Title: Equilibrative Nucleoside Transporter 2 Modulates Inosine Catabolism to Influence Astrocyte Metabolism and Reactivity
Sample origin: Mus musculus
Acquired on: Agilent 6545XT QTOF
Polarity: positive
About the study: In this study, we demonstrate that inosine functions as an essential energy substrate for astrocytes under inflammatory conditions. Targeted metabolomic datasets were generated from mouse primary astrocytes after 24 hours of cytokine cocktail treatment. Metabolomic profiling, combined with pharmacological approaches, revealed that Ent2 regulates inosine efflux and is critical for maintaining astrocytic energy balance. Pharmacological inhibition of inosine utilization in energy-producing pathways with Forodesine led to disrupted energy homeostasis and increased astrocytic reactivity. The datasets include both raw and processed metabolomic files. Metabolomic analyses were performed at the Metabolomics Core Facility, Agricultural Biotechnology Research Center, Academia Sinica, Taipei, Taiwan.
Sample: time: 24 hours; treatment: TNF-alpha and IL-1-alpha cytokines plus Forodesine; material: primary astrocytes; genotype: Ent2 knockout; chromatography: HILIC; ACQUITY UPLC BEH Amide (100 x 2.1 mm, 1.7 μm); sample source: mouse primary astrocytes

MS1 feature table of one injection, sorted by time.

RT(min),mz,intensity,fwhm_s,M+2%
10.42,138.951,3.3e2,9,-
10.43,112.076,2.5e2,6,-
10.45,79.054,3.4e2,9,-
10.46,359.123,6.1e2,151,-
10.46,205.035,4.4e2,172,-
10.46,153.091,2.7e2,3,-
10.48,421.328,3.6e2,25,-
10.50,136.062,2.9e2,6,-
10.51,184.073,3.2e2,6,-
10.51,123.117,2.9e2,7,-
10.53,225.131,6.1e2,364,-
10.53,55.054,4.6e2,14,-
10.53,130.141,3.4e2,6,-
10.54,127.075,3.2e2,9,-
10.54,182.081,2.6e2,3,-
10.56,84.045,3.6e2,15,-
10.56,425.361,2.5e2,5,-
10.57,183.101,3.6e2,6,-
10.58,70.065,3.7e2,25,-
10.58,152.070,2.8e2,3,-
10.61,55.054,4.4e2,6,-
10.61,155.070,2.7e2,7,-
10.61,142.142,2.2e2,3,-
10.62,100.075,3.3e2,11,-
10.64,147.169,2.7e2,13,-
10.66,79.054,3.7e2,11,-
10.66,250.987,3.1e2,4,-
10.66,152.070,2.4e2,4,-
10.69,153.091,3.9e2,3,-
10.71,109.064,3.8e2,6,-
10.71,447.343,2.3e2,5,-
10.72,111.080,5.8e2,37,-
10.74,107.086,3.1e2,8,-
10.77,73.085,3.3e2,17,-
10.78,70.065,4.3e2,3,-
10.78,184.073,2.8e2,4,-
10.78,129.101,2.5e2,5,-
10.79,194.117,9.1e2,254,-
10.79,137.097,3.3e2,5,-
10.82,55.054,4.3e2,8,-
10.82,250.986,2.9e2,12,-
10.83,130.141,4.3e2,33,-
10.83,153.091,3.4e2,17,-
10.83,413.264,2.5e2,3,-
10.83,119.086,2.4e2,7,-
10.83,147.169,3.3e2,4,-
10.84,78.985,1.0e3,176,-
10.84,138.951,3.0e2,11,-
10.84,121.064,3.0e2,4,-
10.84,320.873,2.5e2,5,-
10.89,127.074,5.1e2,17,-
10.89,116.071,2.8e2,5,-
10.99,128.070,2.4e2,3,-
11.01,137.096,4.1e2,16,-
11.03,136.062,3.1e2,18,-
11.03,320.873,2.8e2,3,-
11.04,107.086,3.2e2,14,-
11.08,153.091,3.1e2,9,-
11.10,130.159,3.6e2,27,-
11.13,212.095,5.6e2,213,-
11.13,128.070,3.3e2,7,-
11.14,127.074,3.6e2,14,-
11.15,155.070,2.8e2,5,-
11.16,320.873,2.9e2,4,-
11.16,84.045,2.8e2,6,-
11.20,153.138,3.0e2,4,-
11.20,182.081,2.8e2,4,-
11.23,70.065,3.9e2,15,-
11.24,109.065,3.5e2,2,-
11.27,391.283,2.8e2,6,-
11.29,130.142,2.6e2,7,-
11.31,55.054,4.5e2,10,-
11.31,122.096,3.3e2,13,-
11.32,251.981,3.4e2,10,-
11.33,149.024,8.7e2,61,-
11.33,79.054,4.1e2,50,-
11.35,104.071,1.4e3,235,-
11.35,438.100,2.8e2,5,-
11.36,195.138,3.0e2,2,-
11.37,413.265,4.4e2,101,-
11.37,137.097,4.0e2,7,-
11.38,421.328,7.3e2,114,-
11.38,463.317,3.3e2,10,-
11.40,139.075,4.3e2,56,-
11.42,55.054,3.4e2,8,-
11.43,399.346,6.1e2,131,-
11.43,100.076,3.1e2,9,-
11.44,437.097,1.2e3,96,-
11.44,427.377,5.3e2,24,-
11.44,183.101,3.9e2,6,-
11.44,84.045,3.7e2,17,-
11.45,109.064,3.9e2,9,-
11.45,119.087,2.9e2,6,-
11.46,202.105,3.6e2,10,-
11.47,447.344,5.9e2,28,-
11.47,425.362,5.5e2,23,-
11.47,438.099,3.8e2,24,-
11.47,130.141,3.1e2,9,-
11.47,123.117,2.7e2,3,-
11.48,111.080,4.8e2,6,-
11.50,119.087,3.1e2,7,-
11.52,619.180,3.8e2,70,-
11.52,155.070,3.5e2,29,-
11.53,70.066,3.3e2,4,-
11.54,449.358,4.1e2,29,-
11.57,122.096,3.5e2,11,-
11.59,153.138,4.0e2,23,-
11.59,183.101,3.3e2,5,-
11.60,128.070,2.6e2,3,-
11.61,125.071,4.4e2,31,-
11.61,111.044,3.7e2,21,-
11.62,136.062,3.6e2,8,-
11.65,680.478,4.3e2,18,-
11.67,237.195,2.8e2,2,-
11.67,100.076,2.7e2,4,-
11.68,304.899,6.6e2,129,-
11.69,152.070,3.4e2,8,-
11.72,125.096,2.7e2,4,-
11.72,70.065,2.6e2,3,-
11.73,391.283,2.6e2,4,-
11.75,663.451,4.7e2,18,-
11.75,359.123,3.6e2,9,-
11.79,183.102,2.8e2,6,-
11.80,157.169,3.0e2,11,-
11.82,109.064,4.5e2,20,-
11.82,436.112,4.3e2,89,-
11.82,84.045,3.7e2,14,-
11.84,129.101,2.8e2,7,-
11.84,212.094,2.5e2,3,-
11.85,136.062,3.3e2,16,-
11.85,391.284,2.8e2,5,-
11.86,119.086,3.1e2,8,-
11.87,85.910,9.9e2,262,-
11.87,758.219,4.1e2,21,-
11.87,155.069,3.6e2,12,-
11.88,153.138,3.1e2,3,-
11.88,141.091,2.8e2,4,-
11.89,198.196,3.7e2,17,-
11.89,152.070,3.2e2,5,-
11.90,759.219,3.7e2,10,-
11.90,123.116,3.0e2,5,-
11.94,237.195,4.0e2,13,-
11.94,125.071,3.8e2,13,-
11.94,181.123,2.8e2,6,-
11.97,203.222,3.1e2,20,-
11.98,55.054,3.7e2,25,-
11.99,109.064,4.5e2,18,-
11.99,85.065,3.9e2,6,-
12.00,152.070,3.1e2,5,-
12.00,200.095,2.8e2,4,-
12.01,157.086,2.7e2,4,-
12.01,112.095,2.6e2,6,-
12.02,157.169,3.1e2,4,-
12.04,181.125,3.0e2,4,-
12.05,111.044,3.3e2,7,-
12.05,105.954,2.8e2,3,-
12.06,124.086,2.5e2,3,-
12.07,122.096,4.4e2,25,-
12.07,79.054,3.4e2,12,-
12.09,84.045,2.9e2,4,-
12.12,112.076,3.3e2,3,-
12.12,152.070,3.0e2,4,-
12.13,109.076,5.4e2,260,-
12.14,129.102,3.1e2,9,-
12.15,83.050,3.3e2,14,-
12.15,105.953,3.2e2,6,-
12.15,429.239,2.5e2,6,-
12.16,250.987,4.6e2,108,-
12.17,123.117,4.2e2,85,-
12.17,137.097,4.9e2,59,-
12.17,153.138,4.1e2,15,-
12.20,85.065,3.1e2,8,-
12.22,132.076,3.2e2,3,-
12.22,211.133,3.2e2,5,-
12.22,200.094,3.2e2,8,-
12.23,112.095,3.5e2,10,-
12.25,142.123,2.5e2,4,-
12.26,203.222,2.9e2,3,-
12.27,345.129,3.0e2,6,-
12.27,449.358,3.6e2,30,-
12.27,96.080,3.1e2,5,-
12.30,155.107,3.5e2,24,-
12.31,329.157,3.5e2,3,-
12.31,79.054,3.4e2,7,-
12.33,117.110,3.5e2,6,-
12.34,139.050,5.7e2,148,-
12.34,119.086,4.0e2,26,-
12.35,393.286,3.3e2,22,-
12.36,153.091,5.1e2,121,-
12.36,147.169,3.0e2,8,-
12.37,55.054,4.3e2,90,-
12.37,345.130,2.6e2,6,-
12.39,429.239,3.1e2,4,-
12.40,142.122,3.8e2,11,-
12.41,169.085,6.4e2,71,-
12.41,112.076,2.4e2,5,-
12.42,155.070,4.3e2,99,-
12.42,85.084,3.8e2,8,-
12.42,117.110,3.1e2,5,-
12.42,82.914,4.5e2,68,-
12.43,129.102,4.2e2,20,-
12.43,425.362,3.7e2,82,-
12.45,132.076,3.9e2,2,-
12.46,125.071,5.5e2,140,-
12.46,82.065,2.7e2,6,-
12.47,181.123,4.7e2,18,-
12.48,109.101,5.9e2,69,-
12.49,155.107,3.6e2,17,-
12.49,179.106,3.4e2,7,-
12.49,152.070,3.1e2,10,-
12.50,137.097,5.4e2,37,-
12.50,132.076,3.9e2,30,-
12.51,320.873,4.1e2,93,-
12.51,463.316,2.6e2,15,-
12.51,169.133,2.4e2,5,-
12.52,97.065,1.4e3,152,-
12.52,124.076,4.7e2,4,-
12.52,107.086,4.4e2,89,-
12.53,101.060,6.1e2,121,-
12.53,619.180,2.8e2,13,-
12.54,429.240,2.9e2,9,-
12.55,437.302,3.0e2,9,-
12.57,83.050,3.2e2,5,-
12.57,136.062,5.0e2,85,-
12.58,165.090,2.9e2,4,-
12.59,95.086,7.7e2,113,-
12.59,195.138,4.8e2,112,-
12.59,125.060,2.8e2,2,-
12.60,124.076,3.9e2,4,-
12.61,99.044,7.9e2,93,-
12.61,141.091,4.5e2,50,-
12.61,105.954,4.1e2,35,-
12.61,82.065,3.6e2,4,-
12.62,211.133,3.5e2,20,-
12.62,91.054,5.5e2,91,-
12.62,85.084,3.5e2,9,-
12.62,253.227,2.9e2,6,-
12.63,127.112,2.8e2,4,-
12.64,157.086,4.0e2,52,-
12.64,465.332,3.0e2,4,-
12.66,121.101,6.8e2,84,-
12.66,96.080,3.6e2,15,-
12.67,449.358,3.5e2,33,-
12.67,391.284,4.2e2,74,-
12.67,239.127,3.5e2,11,-
12.67,169.133,3.3e2,5,-
12.69,265.002,3.5e2,46,-
12.69,329.157,3.4e2,17,-
12.69,222.112,2.8e2,8,-
12.70,167.107,9.0e2,85,-
12.70,463.318,3.0e2,3,-
12.70,179.106,2.4e2,7,-
12.72,181.123,4.0e2,49,-
12.72,82.065,2.8e2,5,-
12.74,251.982,6.3e2,96,-
12.75,124.076,5.3e2,8,-
12.76,193.121,3.0e2,2,-
12.77,213.992,2.7e2,6,-
12.77,329.157,2.6e2,9,-
12.78,108.044,4.7e2,110,-
12.79,156.139,9.1e2,66,-
12.79,109.064,5.5e2,50,-
12.79,110.096,3.5e2,3,-
12.80,83.050,3.9e2,4,-
12.82,112.095,5.1e2,60,-
12.82,119.086,4.5e2,42,-
12.82,223.976,1.3e3,103,-
12.82,202.105,5.1e2,60,-
12.82,345.130,3.6e2,21,-
12.82,83.085,3.1e2,2,-
12.82,214.179,2.7e2,6,-
12.84,85.065,4.3e2,29,-
12.84,111.044,4.0e2,7,-
12.84,85.084,3.5e2,5,-
12.84,436.111,2.7e2,3,-
12.85,112.076,3.5e2,9,-
12.85,222.112,2.9e2,7,-
12.86,183.101,4.5e2,107,-
12.86,125.060,2.8e2,4,-
12.87,437.302,3.0e2,14,-
12.87,81.070,8.5e2,93,-
12.87,105.954,4.1e2,51,-
12.89,139.075,6.0e2,43,-
12.89,393.286,4.0e2,80,-
12.90,128.070,2.6e2,3,-
12.91,127.074,5.0e2,104,-
12.91,142.122,3.8e2,29,-
12.92,79.054,4.0e2,36,-
12.92,110.097,3.1e2,8,-
12.93,115.076,6.9e2,106,-
12.95,288.288,4.1e2,100,-
12.95,193.122,3.0e2,7,-
12.96,96.081,3.8e2,9,-
12.97,196.169,1.2e3,90,-
12.97,83.050,4.2e2,23,-
12.98,179.107,3.3e2,7,-
12.98,429.240,3.1e2,9,-
12.98,239.127,3.0e2,7,-
13.00,74.096,3.9e2,13,-
13.00,345.130,3.6e2,11,-
13.02,176.875,3.5e2,17,-
13.02,413.264,3.0e2,9,-
13.03,239.211,2.8e2,5,-
13.03,211.133,2.7e2,8,-
13.04,132.076,3.4e2,3,-
13.05,124.086,4.8e2,120,-
13.06,241.002,7.1e2,74,-
13.07,155.107,3.2e2,20,-
13.07,85.065,3.4e2,4,-
13.07,169.133,3.1e2,16,-
13.10,112.076,3.9e2,9,-
13.10,447.344,3.4e2,4,-
13.11,142.122,4.1e2,30,-
13.12,211.133,2.5e2,5,-
13.12,138.066,1.3e3,117,-
13.12,74.096,3.4e2,3,-
13.13,103.086,8.4e2,126,-
13.14,250.987,3.0e2,3,-
13.16,345.129,3.4e2,15,-
13.17,93.070,3.8e2,32,-
13.17,118.122,3.4e2,5,-
13.17,108.044,3.1e2,5,-
13.19,137.097,4.5e2,11,-
13.20,96.080,3.0e2,4,-
13.20,222.113,2.9e2,13,-
13.21,117.110,5.3e2,88,-
13.22,139.094,3.9e2,61,-
13.22,250.987,2.2e2,3,-
13.23,214.179,4.0e2,40,-
13.23,429.239,2.8e2,12,-
13.24,157.086,3.9e2,6,-
13.25,253.227,4.5e2,72,-
13.25,122.096,4.3e2,77,-
13.25,74.096,4.0e2,11,-
13.25,85.065,3.6e2,14,-
13.26,100.076,2.8e2,3,-
13.28,447.344,3.2e2,12,-
13.28,73.085,3.2e2,5,-
13.31,202.105,3.1e2,7,-
13.31,79.054,3.5e2,23,-
13.31,152.070,3.4e2,15,-
13.32,141.091,3.8e2,30,-
13.33,83.050,4.2e2,12,-
13.34,124.076,5.0e2,5,-
13.35,119.086,3.4e2,19,-
13.36,157.086,4.2e2,6,-
13.36,391.284,3.8e2,19,-
13.36,96.081,2.8e2,5,-
13.36,123.055,2.7e2,12,-
13.38,82.914,4.2e2,44,-
13.38,112.076,3.3e2,15,-
13.38,108.044,2.7e2,7,-
13.39,202.105,2.9e2,6,-
13.40,107.086,3.7e2,6,-
13.41,345.130,3.0e2,4,-
13.41,198.197,2.5e2,5,-
13.43,211.134,2.4e2,4,-
13.44,265.003,2.9e2,4,-
13.45,239.211,2.6e2,8,-
13.46,79.054,4.0e2,17,-
13.47,139.094,3.5e2,27,-
13.49,137.097,4.3e2,9,-
13.50,153.138,4.2e2,104,-
13.50,82.065,3.5e2,11,-
13.51,110.096,4.0e2,37,-
13.51,118.122,3.4e2,6,-
13.53,157.086,2.9e2,2,-
13.54,194.117,4.3e2,61,-
13.54,109.064,3.6e2,6,-
13.54,345.129,2.6e2,4,-
13.54,127.112,2.6e2,5,-
13.55,141.091,3.0e2,12,-
13.56,75.092,3.3e2,3,-
13.57,195.123,2.8e2,5,-
13.58,306.857,2.6e2,7,-
13.59,211.133,3.2e2,4,-
13.60,425.361,3.0e2,6,-
13.60,222.112,2.8e2,3,-
13.61,107.086,4.5e2,9,-
13.61,108.044,3.3e2,6,-
13.61,91.054,3.4e2,27,-
13.61,198.196,3.1e2,13,-
13.62,152.070,4.3e2,43,-
13.63,290.883,3.3e2,10,-
13.66,112.095,3.9e2,22,-
13.67,109.064,4.0e2,20,-
13.68,110.096,3.9e2,10,-
13.69,113.115,3.7e2,10,-
13.70,222.113,3.7e2,6,-
13.71,153.091,3.6e2,2,-
13.71,75.092,4.1e2,6,-
13.71,181.124,2.7e2,10,-
13.72,123.117,3.3e2,9,-
13.75,105.955,3.1e2,3,-
13.75,265.002,2.5e2,4,-
13.76,157.086,2.8e2,9,-
13.79,118.122,3.7e2,16,-
13.80,124.076,5.0e2,3,-
13.81,93.070,3.4e2,7,-
13.82,153.091,3.4e2,16,-
